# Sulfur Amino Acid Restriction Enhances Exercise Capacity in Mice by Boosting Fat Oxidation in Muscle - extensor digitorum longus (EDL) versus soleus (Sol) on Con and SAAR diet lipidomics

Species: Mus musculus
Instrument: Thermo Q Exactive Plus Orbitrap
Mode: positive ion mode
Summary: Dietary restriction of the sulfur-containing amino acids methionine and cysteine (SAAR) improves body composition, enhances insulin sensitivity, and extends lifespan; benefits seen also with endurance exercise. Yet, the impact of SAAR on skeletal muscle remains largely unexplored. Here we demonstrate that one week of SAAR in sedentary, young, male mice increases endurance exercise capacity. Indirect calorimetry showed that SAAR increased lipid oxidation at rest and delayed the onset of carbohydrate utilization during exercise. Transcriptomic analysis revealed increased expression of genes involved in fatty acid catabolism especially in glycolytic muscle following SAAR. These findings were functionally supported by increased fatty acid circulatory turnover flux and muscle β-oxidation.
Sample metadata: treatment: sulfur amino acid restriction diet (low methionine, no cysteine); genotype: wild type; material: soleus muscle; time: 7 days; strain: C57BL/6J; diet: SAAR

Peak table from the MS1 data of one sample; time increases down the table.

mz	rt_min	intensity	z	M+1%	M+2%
822.681	16.41	3.8e5	-	-	-
814.689	16.41	3.1e5	-	-	-
732.589	16.43	6.5e5	1	55	-
602.586	16.43	4.7e5	-	-	-
654.566	16.43	4.2e5	1	50	-
744.680	16.43	3.4e5	-	-	-
667.661	16.43	3.3e5	-	-	-
650.571	16.43	3.1e5	-	-	-
620.597	16.45	1.1e6	1	45	-
802.668	16.45	1.1e6	1	58	20
521.529	16.45	1.0e6	1	45	-
631.490	16.45	5.9e5	1	33	-
782.649	16.45	5.6e5	1	45	-
696.613	16.45	4.9e5	1	47	-
790.704	16.45	3.1e5	-	-	-
657.592	16.48	1.9e6	-	-	-
683.608	16.48	1.3e6	-	-	-
564.498	16.48	1.1e6	1	37	-
642.545	16.48	7.5e5	1	38	-
537.535	16.48	7.4e5	1	46	-
538.555	16.48	7.1e5	1	37	-
529.353	16.48	6.6e5	-	-	-
702.648	16.48	6.3e5	-	-	-
490.388	16.48	4.8e5	-	-	-
776.638	16.48	3.9e5	1	50	-
720.519	16.48	3.4e5	-	-	-
664.550	16.48	3.1e5	-	-	-
596.597	16.48	3.0e5	-	-	-
841.714	16.50	1.4e6	1	56	-
627.451	16.50	9.8e5	1	51	-
648.629	16.50	5.2e5	1	65	-
587.456	16.50	3.8e5	-	-	-
640.623	16.52	3.2e5	-	-	-
628.602	16.55	1.5e6	1	47	-
621.545	16.55	1.1e6	1	46	-
985.880	16.55	8.4e5	-	-	-
644.561	16.55	6.6e5	1	47	-
876.728	16.55	4.9e5	1	53	-
668.595	16.55	4.1e5	-	-	-
792.627	16.55	3.2e5	1	68	-
764.638	16.57	2.6e6	1	52	12
758.605	16.57	1.4e6	1	49	-
597.936	16.57	1.3e6	-	-	-
807.474	16.57	1.3e6	1	39	-
730.351	16.57	1.2e6	1	37	-
720.649	16.57	9.8e5	1	64	-
666.602	16.57	9.5e5	-	-	-
818.663	16.57	9.2e5	1	54	-
666.639	16.57	7.9e5	1	43	-
708.649	16.57	5.3e5	1	53	-
848.667	16.57	5.1e5	1	68	-
808.665	16.57	4.5e5	1	57	-
700.551	16.57	4.5e5	-	-	-
381.299	16.57	4.2e5	-	-	-
958.733	16.57	3.5e5	-	-	-
603.535	16.59	2.8e6	1	42	8
643.527	16.59	2.4e6	1	46	9
680.702	16.59	2.3e6	1	50	12
608.597	16.59	9.7e5	1	42	-
691.526	16.59	8.1e5	1	47	-
532.411	16.59	8.0e5	-	-	-
666.687	16.59	6.9e5	1	44	-
600.556	16.59	5.1e5	-	-	-
939.768	16.59	3.5e5	-	-	-
537.878	16.62	1.6e6	-	-	-
694.718	16.62	1.3e6	1	52	-
708.612	16.62	8.6e5	1	48	-
736.646	16.62	5.4e5	1	66	-
760.621	16.62	5.2e5	1	45	-
856.679	16.62	3.9e5	1	82	-
590.586	16.62	3.8e5	-	-	-
638.655	16.62	3.7e5	-	-	-
779.593	16.62	3.1e5	-	-	-
702.567	16.64	2.6e6	1	52	11
667.526	16.64	2.3e6	1	46	-
722.629	16.64	2.2e6	1	51	12
341.304	16.64	1.8e6	1	23	-
734.629	16.64	1.5e6	1	52	-
918.739	16.64	1.2e6	1	50	-
680.582	16.64	9.1e5	1	46	-
848.696	16.64	7.8e5	1	65	-
580.545	16.64	4.0e5	-	-	-
361.273	16.64	3.5e5	-	-	-
947.910	16.66	1.5e6	1	70	20
645.545	16.66	1.1e6	1	44	-
744.649	16.66	7.6e5	1	52	-
657.506	16.66	7.0e5	1	57	-
690.603	16.66	5.8e5	1	48	-
938.765	16.66	5.5e5	-	-	-
337.273	16.66	5.0e5	-	-	-
736.751	16.66	3.8e5	-	-	-
868.723	16.66	3.3e5	-	-	-
784.622	16.66	3.1e5	-	-	-
818.718	16.69	2.4e6	1	28	-
794.685	16.69	2.3e6	1	54	12
595.650	16.69	9.6e5	1	44	-
712.586	16.69	9.5e5	1	56	-
567.477	16.69	5.2e5	-	-	-
839.697	16.69	4.2e5	-	-	-
866.661	16.69	3.6e5	-	-	-
484.378	16.69	3.5e5	-	-	-
790.655	16.71	2.8e6	1	48	16
719.515	16.71	1.3e6	1	45	-
726.566	16.71	5.8e5	1	50	-
776.784	16.71	5.0e5	1	48	-
462.430	16.71	4.6e5	-	-	-
826.610	16.71	4.5e5	-	-	-
609.665	16.71	3.6e5	-	-	-
650.644	16.71	3.4e5	-	-	-
882.672	16.71	3.3e5	-	-	-
806.620	16.73	1.7e6	1	59	-
896.688	16.73	1.4e6	1	59	-
809.584	16.73	1.4e6	1	49	-
820.636	16.73	1.2e6	1	52	-
852.687	16.73	8.0e5	1	64	-
910.704	16.73	7.6e5	1	65	-
772.273	16.73	7.3e5	1	66	48
929.763	16.73	6.5e5	-	-	-
984.906	16.73	4.4e5	1	75	-
571.354	16.73	3.8e5	-	-	-
846.862	16.73	3.8e5	1	53	-
535.883	16.73	3.3e5	-	-	-
688.587	16.76	2.6e6	1	43	-
634.613	16.76	1.6e6	1	41	-
944.754	16.76	1.4e6	1	57	-
626.571	16.76	9.0e5	1	45	-
616.602	16.76	5.4e5	-	-	-
934.734	16.76	5.4e5	1	64	-
964.780	16.76	5.1e5	1	55	-
838.712	16.76	4.1e5	-	-	-
508.517	16.76	3.7e5	-	-	-
668.654	16.76	3.1e5	-	-	-
894.739	16.78	1.9e6	1	60	-
903.747	16.78	5.5e5	-	-	-
752.640	16.78	4.6e5	1	52	-
523.508	16.78	3.8e5	-	-	-
265.252	16.78	3.8e5	-	-	-
971.285	16.78	3.5e5	-	-	-
800.758	16.78	3.4e5	-	-	-
748.644	16.80	2.9e6	1	47	12
669.333	16.80	1.8e6	1	31	-
760.644	16.80	1.3e6	1	56	-
640.551	16.80	9.8e5	1	41	-
706.597	16.80	8.6e5	-	-	-
762.661	16.80	8.5e5	1	52	-
683.521	16.80	6.2e5	1	54	-
642.509	16.80	5.5e5	-	-	-
851.696	16.80	3.7e5	-	-	-
689.201	16.80	3.3e5	-	-	-
898.730	16.80	3.2e5	-	-	-
654.639	16.80	3.0e5	-	-	-
828.649	16.83	2.6e6	1	57	16
842.707	16.83	1.3e6	1	59	-
874.712	16.83	1.3e6	1	58	19
824.697	16.83	1.1e6	1	57	-
688.209	16.83	9.2e5	-	-	-
802.632	16.83	7.8e5	1	48	-
468.111	16.83	5.1e5	-	-	-
864.689	16.83	4.1e5	-	-	-
610.613	16.83	3.6e5	-	-	-
479.280	16.85	2.7e6	1	31	-
714.602	16.85	3.2e5	-	-	-
740.639	16.87	1.3e6	1	46	-
706.742	16.87	1.1e6	1	52	-
529.461	16.87	9.1e5	1	43	-
784.763	16.87	6.9e5	1	59	-
652.587	16.87	5.2e5	1	50	-
540.535	16.87	5.0e5	1	43	-
798.780	16.87	4.2e5	-	-	-
776.821	16.87	4.1e5	-	-	-
918.694	16.87	4.0e5	1	58	-
815.716	16.90	1.1e6	1	39	-
255.210	16.90	1.1e6	1	18	-
818.734	16.90	9.9e5	-	-	-
836.695	16.90	8.0e5	1	51	-
714.685	16.90	7.2e5	1	49	-
778.655	16.90	6.7e5	1	50	-
960.749	16.90	6.5e5	1	61	-
697.660	16.90	4.5e5	1	67	-
669.544	16.90	3.4e5	-	-	-
920.754	16.92	3.0e6	1	63	-
709.717	16.92	1.1e6	1	47	-
644.595	16.92	9.3e5	1	46	-
555.534	16.92	5.4e5	-	-	-
896.710	16.92	5.0e5	1	64	-
894.695	16.92	4.4e5	1	53	-
723.733	16.92	4.4e5	-	-	-
739.412	16.92	4.0e5	-	-	-
656.525	16.92	3.9e5	1	55	-
537.524	16.92	3.5e5	-	-	-
572.446	16.92	3.4e5	-	-	-
341.304	16.94	9.1e5	1	23	-
784.665	16.94	4.8e5	1	56	-
690.566	16.94	4.0e5	1	64	-
666.566	16.97	2.0e6	1	43	-
735.733	16.97	2.0e6	1	51	15
313.273	16.97	1.1e6	1	19	-
264.268	16.97	8.7e5	-	-	-
721.717	16.97	7.4e5	1	52	-
936.750	16.97	5.7e5	-	-	-
656.583	16.97	4.1e5	-	-	-
479.482	16.97	3.2e5	-	-	-
700.606	16.97	3.1e5	-	-	-
766.654	16.99	2.8e6	1	55	13
670.610	16.99	1.5e6	1	46	-
698.629	16.99	1.3e6	1	51	-
535.544	16.99	1.1e6	1	38	-
826.713	16.99	1.1e6	-	-	-
749.749	16.99	8.2e5	1	51	-
619.527	16.99	7.5e5	1	40	-
747.733	16.99	5.9e5	1	46	-
804.668	16.99	3.9e5	1	58	-
696.649	16.99	3.9e5	-	-	-
712.645	16.99	3.8e5	-	-	-
597.545	16.99	3.5e5	-	-	-
633.506	16.99	3.1e5	-	-	-
355.284	16.99	3.1e5	-	-	-
900.728	17.01	2.7e6	1	59	-
548.503	17.01	2.2e6	1	37	-
858.693	17.01	1.5e6	1	51	18
786.659	17.01	7.4e5	1	56	-
774.660	17.04	1.3e6	1	55	-
581.550	17.04	9.5e5	1	41	-
552.571	17.04	7.0e5	1	40	-
732.613	17.04	5.0e5	-	-	-
937.752	17.04	4.9e5	-	-	-
788.676	17.04	4.6e5	1	59	-
563.539	17.04	4.0e5	-	-	-
709.536	17.04	3.7e5	-	-	-
339.289	17.06	6.2e5	-	-	-
645.543	17.06	5.5e5	1	43	-
763.468	17.06	5.3e5	1	41	-
623.561	17.06	3.7e5	-	-	-
946.769	17.08	2.7e6	1	63	-
980.277	17.11	2.9e6	1	88	78
710.628	17.11	2.7e6	1	43	7
792.670	17.11	2.5e6	1	50	-
531.407	17.11	2.4e6	-	-	-
682.598	17.11	2.3e6	-	-	-
738.661	17.11	2.2e6	1	51	11
692.582	17.11	2.2e6	1	42	11
843.730	17.11	1.3e6	1	55	-
690.602	17.11	1.1e6	1	42	-
605.550	17.11	1.0e6	1	39	-
614.493	17.11	5.5e5	1	53	-
695.592	17.11	5.5e5	1	39	-
726.624	17.11	5.3e5	-	-	-
696.613	17.11	4.9e5	-	-	-
719.592	17.11	3.4e5	-	-	-
659.521	17.13	2.0e6	1	45	-
381.299	17.13	1.3e6	1	20	-
549.487	17.13	1.1e6	1	44	-
856.722	17.13	8.9e5	1	58	-
383.315	17.13	7.5e5	-	-	-
881.683	17.13	5.2e5	1	62	-
668.653	17.13	5.0e5	1	44	-
670.575	17.13	3.7e5	-	-	-
846.292	17.13	3.6e5	1	80	-
501.430	17.15	2.0e6	1	34	-
566.586	17.15	8.9e5	-	-	-
624.628	17.15	4.5e5	-	-	-
445.367	17.15	3.2e5	-	-	-
666.602	17.18	2.8e6	1	43	-
549.560	17.18	9.4e5	1	34	-
592.509	17.18	4.2e5	-	-	-
730.597	17.20	1.8e6	1	51	-
896.754	17.20	1.0e6	1	76	-
846.694	17.20	1.0e6	1	53	-
655.483	17.20	9.4e5	1	50	-
672.592	17.20	3.7e5	-	-	-
728.581	17.22	2.8e6	1	50	-
600.477	17.22	1.1e6	1	43	-
758.382	17.22	9.0e5	1	33	-
586.461	17.22	9.0e5	1	49	-
835.505	17.22	7.3e5	1	39	-
962.765	17.22	6.6e5	1	66	-
723.732	17.25	7.9e5	1	53	-
409.330	17.25	6.7e5	-	-	-
702.648	17.25	6.0e5	-	-	-
658.610	17.25	5.8e5	1	48	-
747.468	17.25	4.2e5	-	-	-
737.748	17.25	3.8e5	-	-	-
864.728	17.25	3.4e5	1	62	-
621.628	17.25	3.1e5	-	-	-
547.345	17.27	3.9e5	-	-	-
840.728	17.27	3.5e5	-	-	-
985.825	17.27	3.2e5	-	-	-
818.685	17.27	3.1e5	1	59	-
922.770	17.29	2.6e6	1	68	20
708.612	17.29	2.4e6	1	50	-
718.597	17.29	1.7e6	1	53	-
907.699	17.29	8.4e5	1	68	-
642.566	17.29	8.0e5	1	43	-
754.597	17.29	5.9e5	1	57	-
662.644	17.29	4.6e5	-	-	-
766.681	17.29	4.2e5	-	-	-
536.576	17.31	2.7e6	1	35	-
764.676	17.31	2.6e6	-	-	-
685.536	17.31	2.1e6	1	42	12
575.503	17.31	8.5e5	1	39	-
721.608	17.31	6.9e5	1	39	-
623.681	17.31	6.0e5	1	48	-
745.608	17.31	6.0e5	1	53	-
894.691	17.31	5.2e5	1	58	-
722.628	17.31	5.2e5	1	44	-
924.719	17.34	1.9e6	1	54	-
938.735	17.34	1.1e6	1	62	-
407.315	17.34	9.3e5	1	25	-
854.641	17.34	6.5e5	1	70	-
752.640	17.34	6.5e5	1	36	-
571.354	17.34	6.2e5	-	-	-
818.831	17.34	3.6e5	1	71	-
950.743	17.34	3.6e5	1	69	-
910.703	17.34	3.4e5	-	-	-
837.615	17.36	2.0e6	1	64	18
898.726	17.36	6.3e5	1	57	-
806.686	17.36	5.8e5	-	-	-
692.617	17.36	3.4e5	-	-	-
984.822	17.38	5.7e5	-	-	-
938.764	17.38	4.4e5	1	87	-
948.785	17.41	3.0e6	1	62	22
830.663	17.41	1.6e6	1	51	12
890.744	17.41	7.1e5	1	62	-
972.822	17.41	4.3e5	1	68	-
857.683	17.41	3.2e5	-	-	-
790.691	17.43	2.1e6	1	50	14
734.629	17.43	1.5e6	1	48	-
810.717	17.43	1.3e6	1	49	-
711.552	17.43	8.6e5	1	46	-
565.602	17.43	4.9e5	-	-	-
638.644	17.43	4.2e5	-	-	-
747.624	17.43	3.9e5	-	-	-
598.540	17.43	3.9e5	-	-	-
882.717	17.43	3.4e5	-	-	-
771.624	17.43	3.0e5	-	-	-
886.748	17.45	3.1e6	1	60	-
788.676	17.45	2.2e6	1	57	-
574.461	17.45	1.2e6	1	48	-
490.461	17.45	9.1e5	-	-	-
860.676	17.45	7.0e5	1	52	51
956.790	17.45	6.8e5	1	70	-
965.782	17.45	3.3e5	-	-	-
933.714	17.48	1.0e6	1	61	21
748.790	17.48	9.3e5	1	53	-
934.800	17.48	7.1e5	-	-	-
832.700	17.48	7.0e5	1	68	-
568.566	17.48	4.2e5	-	-	-
920.311	17.48	4.1e5	1	83	-
906.809	17.48	3.7e5	-	-	-
963.841	17.48	3.3e5	-	-	-
818.867	17.48	3.2e5	-	-	-
998.837	17.48	3.0e5	-	-	-
590.493	17.50	1.5e6	1	48	-
960.821	17.50	1.2e6	1	60	-
883.699	17.50	1.0e6	1	63	-
948.821	17.50	9.9e5	1	62	-
501.430	17.50	6.3e5	-	-	-
908.782	17.50	4.9e5	-	-	-
670.540	17.50	4.0e5	-	-	-
767.442	17.50	3.4e5	-	-	-
556.529	17.52	1.8e6	1	34	-
737.748	17.52	1.7e6	1	49	-
751.764	17.52	8.5e5	-	-	-
916.759	17.52	7.0e5	1	76	-
672.626	17.52	6.4e5	1	55	-
283.262	17.52	4.7e5	-	-	-
264.268	17.52	3.7e5	-	-	-
677.571	17.52	3.1e5	-	-	-
808.702	17.55	8.2e5	1	49	-
583.565	17.55	6.4e5	-	-	-
816.704	17.55	4.6e5	-	-	-
723.732	17.55	3.9e5	-	-	-
841.690	17.55	3.6e5	-	-	-
794.685	17.55	3.5e5	-	-	-
720.758	17.55	3.1e5	-	-	-
724.488	17.57	3.1e6	1	46	10
912.764	17.57	2.9e6	1	66	-
752.519	17.57	2.7e6	1	48	-
623.368	17.57	2.3e6	1	46	-
684.613	17.57	1.3e6	-	-	-
682.429	17.57	1.2e6	-	-	-
802.691	17.57	1.1e6	1	51	-
827.712	17.57	9.1e5	1	53	-
908.733	17.57	5.4e5	1	45	-
343.054	17.57	5.3e5	-	-	-
737.483	17.57	5.2e5	1	55	-
738.504	17.57	5.2e5	-	-	-
511.243	17.57	4.8e5	-	-	-
814.690	17.57	3.8e5	-	-	-
701.413	17.57	3.6e5	-	-	-
463.449	17.57	3.4e5	-	-	-
768.515	17.57	3.3e5	-	-	-
607.565	17.59	2.9e6	1	43	-
740.676	17.59	2.5e6	1	52	-
712.644	17.59	1.8e6	-	-	-
886.725	17.59	8.4e5	1	46	-
551.503	17.59	8.0e5	1	46	-
563.575	17.59	7.5e5	1	38	-
661.537	17.59	5.9e5	-	-	-
341.304	17.59	5.7e5	-	-	-
